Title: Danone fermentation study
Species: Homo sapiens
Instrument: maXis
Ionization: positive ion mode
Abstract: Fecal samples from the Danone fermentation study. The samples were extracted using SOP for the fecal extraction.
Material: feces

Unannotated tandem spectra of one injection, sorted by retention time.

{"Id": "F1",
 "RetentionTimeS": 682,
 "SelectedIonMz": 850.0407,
 "peaks": [[106.039, 10], [132.050, 11], [182.980, 8], [682.990, 13], [696.022, 11], [779.733, 10], [790.356, 13], [808.006, 100], [808.992, 11], [850.038, 21]]}

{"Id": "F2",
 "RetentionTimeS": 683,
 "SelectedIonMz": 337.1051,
 "peaks": [[98.984, 3], [151.097, 1], [250.876, 1], [285.899, 1], [312.841, 5], [314.881, 2], [324.366, 1], [330.849, 14], [332.845, 3], [337.106, 100]]}

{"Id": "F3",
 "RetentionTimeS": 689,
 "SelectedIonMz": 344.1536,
 "peaks": [[105.033, 16], [163.078, 100], [164.077, 14], [314.885, 5]]}

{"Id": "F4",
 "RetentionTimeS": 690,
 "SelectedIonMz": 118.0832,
 "peaks": [[76.933, 3], [91.053, 6], [104.937, 3], [111.953, 4], [113.024, 8], [118.086, 100]]}

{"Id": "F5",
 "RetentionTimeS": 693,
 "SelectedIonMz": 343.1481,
 "peaks": [[105.033, 16], [163.076, 100], [164.077, 12]]}

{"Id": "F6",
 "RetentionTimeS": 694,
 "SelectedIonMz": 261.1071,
 "peaks": [[79.055, 100], [95.085, 59], [105.033, 56], [149.063, 67], [153.090, 72], [172.945, 64], [219.902, 82], [225.146, 51], [238.924, 79], [252.925, 54]]}

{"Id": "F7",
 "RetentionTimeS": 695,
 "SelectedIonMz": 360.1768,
 "peaks": [[105.035, 12], [163.075, 100], [164.079, 14], [262.885, 7], [267.890, 5], [293.163, 4], [327.193, 5], [332.886, 6], [336.344, 5], [338.862, 5]]}

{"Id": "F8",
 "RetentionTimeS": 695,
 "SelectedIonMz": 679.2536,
 "peaks": [[97.093, 10], [337.100, 38], [338.111, 24], [365.138, 100], [366.139, 43], [488.668, 8], [596.693, 8], [597.951, 9], [600.128, 8], [658.584, 9]]}

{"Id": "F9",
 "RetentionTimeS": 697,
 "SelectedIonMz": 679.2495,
 "peaks": [[240.901, 9], [337.099, 11], [355.921, 8], [365.136, 100], [366.133, 22], [366.768, 9], [430.184, 9], [466.298, 12], [602.430, 8], [614.953, 8]]}

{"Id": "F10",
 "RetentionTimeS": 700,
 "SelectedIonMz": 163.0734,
 "peaks": [[105.015, 13], [105.035, 63], [117.982, 6], [121.967, 9], [123.014, 5], [139.034, 10], [163.075, 100]]}

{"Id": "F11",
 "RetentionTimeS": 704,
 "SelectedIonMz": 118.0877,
 "peaks": [[87.004, 5], [94.945, 4], [98.955, 6], [118.086, 100]]}

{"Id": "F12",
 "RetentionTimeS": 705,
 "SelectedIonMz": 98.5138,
 "peaks": [[78.000, 6], [87.005, 97], [88.003, 7], [96.010, 100]]}

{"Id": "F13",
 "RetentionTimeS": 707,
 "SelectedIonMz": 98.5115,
 "peaks": [[80.974, 9], [86.008, 11], [87.004, 100], [96.010, 36], [97.009, 10]]}

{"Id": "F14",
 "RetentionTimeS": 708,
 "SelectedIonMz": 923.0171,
 "peaks": [[245.937, 6], [247.932, 18], [321.928, 12], [433.937, 6], [453.951, 7], [565.958, 16], [677.976, 38], [789.987, 57], [790.981, 6], [923.016, 100]]}

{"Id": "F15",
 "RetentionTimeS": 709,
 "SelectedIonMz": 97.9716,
 "peaks": [[87.005, 100], [96.010, 73]]}

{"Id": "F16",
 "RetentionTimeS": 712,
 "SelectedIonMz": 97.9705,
 "peaks": [[87.003, 74], [87.506, 19], [96.012, 100]]}

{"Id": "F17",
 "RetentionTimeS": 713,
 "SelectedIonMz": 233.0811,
 "peaks": [[105.012, 6], [170.931, 7], [179.921, 6], [180.909, 6], [211.920, 7], [211.942, 10], [215.013, 6], [218.074, 7], [224.838, 8], [233.080, 100]]}

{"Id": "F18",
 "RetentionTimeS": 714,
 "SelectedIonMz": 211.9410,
 "peaks": [[105.034, 100], [114.968, 8], [149.057, 97], [169.904, 8], [180.905, 9], [188.926, 12], [189.956, 8], [193.929, 12], [194.120, 8], [211.937, 14]]}

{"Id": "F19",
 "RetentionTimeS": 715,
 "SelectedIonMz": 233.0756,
 "peaks": [[105.032, 18], [117.005, 6], [137.968, 7], [170.914, 5], [206.938, 5], [209.062, 5], [210.931, 9], [211.937, 12], [215.025, 9], [233.079, 100]]}

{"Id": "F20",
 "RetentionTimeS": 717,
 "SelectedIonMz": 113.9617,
 "peaks": [[90.948, 100], [91.058, 4], [91.951, 4], [100.944, 14], [108.959, 18], [113.963, 67]]}

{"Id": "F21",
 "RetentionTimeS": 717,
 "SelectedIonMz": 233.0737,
 "peaks": [[105.035, 64], [168.921, 58], [193.931, 61], [201.931, 54], [209.064, 56], [209.948, 62], [210.933, 100], [211.947, 52], [215.021, 58], [218.071, 68]]}

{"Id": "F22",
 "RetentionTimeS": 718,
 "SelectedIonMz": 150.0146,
 "peaks": [[105.034, 100], [106.039, 7], [115.968, 9], [122.014, 8], [131.884, 11], [131.935, 7], [131.962, 8], [146.058, 8]]}

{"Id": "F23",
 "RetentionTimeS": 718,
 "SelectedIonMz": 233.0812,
 "peaks": [[105.033, 12], [170.915, 6], [179.002, 7], [201.923, 5], [209.060, 14], [209.949, 7], [211.941, 11], [215.129, 5], [221.073, 6], [233.078, 100]]}

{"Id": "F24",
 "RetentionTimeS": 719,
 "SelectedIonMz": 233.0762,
 "peaks": [[84.960, 7], [105.033, 20], [106.030, 6], [131.972, 10], [150.982, 7], [179.010, 9], [209.066, 18], [211.944, 11], [215.018, 11], [233.077, 100]]}

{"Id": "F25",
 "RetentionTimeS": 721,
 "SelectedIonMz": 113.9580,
 "peaks": [[90.948, 100], [91.951, 9], [100.942, 24], [108.957, 31]]}

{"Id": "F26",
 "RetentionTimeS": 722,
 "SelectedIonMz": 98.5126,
 "peaks": [[80.971, 4], [85.996, 9], [87.004, 100], [88.943, 9], [90.943, 12], [96.010, 97], [96.115, 4]]}

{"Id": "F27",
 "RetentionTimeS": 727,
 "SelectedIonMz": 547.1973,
 "peaks": [[105.034, 17], [187.038, 12], [194.845, 12], [297.778, 12], [337.107, 100], [338.107, 20], [370.838, 11], [376.282, 12], [526.503, 11], [527.000, 16]]}

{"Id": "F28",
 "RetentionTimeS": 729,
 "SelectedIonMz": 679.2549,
 "peaks": [[164.073, 7], [337.107, 70], [338.105, 14], [364.715, 9], [365.137, 100], [366.118, 8], [366.144, 11], [390.832, 7], [562.226, 7], [574.551, 8]]}

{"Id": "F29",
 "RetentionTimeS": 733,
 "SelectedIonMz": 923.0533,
 "peaks": [[247.932, 39], [250.909, 13], [299.929, 16], [319.934, 15], [321.932, 28], [545.960, 15], [565.964, 41], [677.973, 62], [789.990, 100], [790.999, 14]]}

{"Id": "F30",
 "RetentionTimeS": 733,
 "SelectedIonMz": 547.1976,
 "peaks": [[105.034, 13], [233.082, 15], [337.068, 12], [337.103, 100], [387.885, 9], [451.806, 9], [457.771, 10], [469.050, 9], [526.988, 20], [535.895, 9]]}

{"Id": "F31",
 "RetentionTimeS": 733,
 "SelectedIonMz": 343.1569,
 "peaks": [[105.033, 12], [106.036, 5], [149.059, 7], [150.064, 5], [163.075, 100], [164.079, 14], [341.271, 4]]}

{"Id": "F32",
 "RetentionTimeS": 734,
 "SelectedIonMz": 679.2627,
 "peaks": [[163.073, 10], [200.954, 7], [337.105, 48], [365.135, 100], [366.142, 26], [367.140, 8], [465.325, 6], [587.748, 7], [592.435, 7], [608.806, 6]]}

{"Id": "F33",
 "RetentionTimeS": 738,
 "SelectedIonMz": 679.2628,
 "peaks": [[197.013, 9], [246.927, 7], [337.103, 100], [338.107, 10], [365.133, 93], [366.141, 33], [367.110, 7], [502.133, 10], [555.321, 8], [617.890, 7]]}

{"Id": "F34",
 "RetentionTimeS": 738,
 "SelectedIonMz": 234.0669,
 "peaks": [[126.978, 50], [138.991, 42], [173.069, 47], [187.004, 56], [188.926, 69], [210.931, 50], [211.938, 100], [215.021, 39], [222.021, 48], [230.999, 44]]}

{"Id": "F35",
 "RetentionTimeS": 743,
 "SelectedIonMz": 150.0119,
 "peaks": [[86.992, 8], [95.043, 7], [105.034, 100], [106.036, 22], [122.021, 7], [123.077, 8], [129.016, 6], [131.049, 6], [132.003, 10], [145.003, 6]]}

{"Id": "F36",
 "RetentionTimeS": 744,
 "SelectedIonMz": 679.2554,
 "peaks": [[337.103, 54], [338.108, 8], [365.072, 5], [365.137, 100], [366.142, 12], [367.137, 9], [402.937, 4], [412.471, 4], [586.686, 4], [656.318, 5]]}

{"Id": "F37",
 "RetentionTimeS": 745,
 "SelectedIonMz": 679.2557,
 "peaks": [[262.241, 5], [337.102, 59], [338.113, 9], [365.007, 6], [365.095, 6], [365.136, 100], [366.143, 34], [550.839, 6], [585.858, 8], [642.524, 6]]}

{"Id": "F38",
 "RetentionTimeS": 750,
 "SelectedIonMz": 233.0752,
 "peaks": [[105.032, 13], [121.028, 6], [138.968, 4], [163.076, 11], [191.050, 4], [196.998, 4], [201.926, 8], [209.066, 4], [210.931, 6], [233.079, 100]]}

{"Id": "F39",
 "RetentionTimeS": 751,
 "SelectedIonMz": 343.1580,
 "peaks": [[104.082, 4], [105.032, 31], [106.035, 4], [163.076, 100], [164.082, 18], [247.925, 5], [264.831, 4], [300.940, 4]]}

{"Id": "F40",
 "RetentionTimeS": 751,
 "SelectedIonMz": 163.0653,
 "peaks": [[77.043, 16], [84.962, 12], [104.995, 12], [105.033, 100], [127.059, 14], [127.115, 14], [140.985, 12], [144.988, 10], [148.017, 17]]}

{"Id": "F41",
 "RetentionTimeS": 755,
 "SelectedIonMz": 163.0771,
 "peaks": [[90.947, 6], [95.048, 6], [105.034, 50], [106.034, 8], [107.074, 6], [139.022, 13], [151.038, 8], [163.074, 100]]}

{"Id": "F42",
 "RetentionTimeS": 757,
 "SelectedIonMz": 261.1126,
 "peaks": [[105.033, 20], [113.059, 8], [125.100, 10], [144.971, 8], [145.031, 9], [155.977, 10], [218.936, 9], [237.024, 12], [243.769, 14], [261.110, 100]]}

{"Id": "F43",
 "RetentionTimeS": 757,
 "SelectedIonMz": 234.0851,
 "peaks": [[105.033, 97], [106.039, 42], [151.040, 39], [175.029, 47], [190.960, 39], [193.926, 92], [204.067, 40], [210.070, 52], [210.933, 42], [211.944, 100]]}

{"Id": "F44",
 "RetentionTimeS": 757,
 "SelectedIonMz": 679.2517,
 "peaks": [[172.104, 5], [337.100, 29], [338.106, 16], [365.134, 100], [366.142, 31], [395.824, 4], [412.965, 4], [478.796, 6]]}

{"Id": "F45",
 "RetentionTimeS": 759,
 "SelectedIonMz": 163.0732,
 "peaks": [[105.034, 83], [117.979, 5], [118.027, 7], [127.971, 4], [131.052, 6], [137.014, 6], [139.983, 5], [141.003, 6], [143.961, 8], [163.076, 100]]}

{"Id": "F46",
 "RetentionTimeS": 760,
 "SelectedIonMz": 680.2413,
 "peaks": [[177.087, 4], [321.353, 5], [337.105, 55], [338.104, 9], [339.773, 5], [365.136, 100], [366.140, 35], [427.102, 4], [557.399, 4], [625.510, 5]]}

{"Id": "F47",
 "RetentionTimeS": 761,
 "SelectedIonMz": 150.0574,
 "peaks": [[102.938, 13], [105.033, 100], [124.074, 9], [144.980, 10]]}

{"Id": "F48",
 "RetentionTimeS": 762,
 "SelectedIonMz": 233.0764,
 "peaks": [[105.034, 12], [148.046, 4], [205.016, 4], [209.068, 17], [211.940, 9], [215.021, 13], [216.027, 3], [217.940, 3], [230.979, 3], [233.078, 100]]}

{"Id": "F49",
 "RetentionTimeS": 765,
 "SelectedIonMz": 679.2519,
 "peaks": [[308.815, 5], [337.104, 43], [338.110, 11], [338.780, 5], [365.137, 100], [366.138, 42], [393.230, 5], [497.060, 6], [529.090, 7], [585.668, 6]]}

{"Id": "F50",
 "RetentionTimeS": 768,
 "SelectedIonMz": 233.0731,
 "peaks": [[106.034, 44], [161.000, 39], [168.975, 51], [179.006, 35], [188.925, 63], [206.936, 49], [208.937, 86], [209.067, 100], [215.020, 98], [218.060, 47]]}

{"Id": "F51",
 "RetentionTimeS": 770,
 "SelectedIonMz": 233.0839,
 "peaks": [[105.033, 82], [191.967, 22], [206.999, 34], [207.107, 36], [209.067, 90], [215.024, 100], [216.025, 36], [218.068, 22], [221.970, 24], [222.079, 23]]}

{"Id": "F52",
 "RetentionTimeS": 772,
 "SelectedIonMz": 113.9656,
 "peaks": [[90.947, 46], [108.958, 5], [113.963, 100]]}

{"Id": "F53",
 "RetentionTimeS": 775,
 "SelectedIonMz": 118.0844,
 "peaks": [[117.939, 7], [117.959, 21], [118.087, 100]]}

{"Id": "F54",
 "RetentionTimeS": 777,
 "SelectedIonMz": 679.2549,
 "peaks": [[105.035, 5], [278.845, 5], [306.854, 4], [337.104, 50], [338.115, 17], [339.121, 6], [365.092, 6], [365.133, 100], [366.140, 28], [490.786, 6]]}
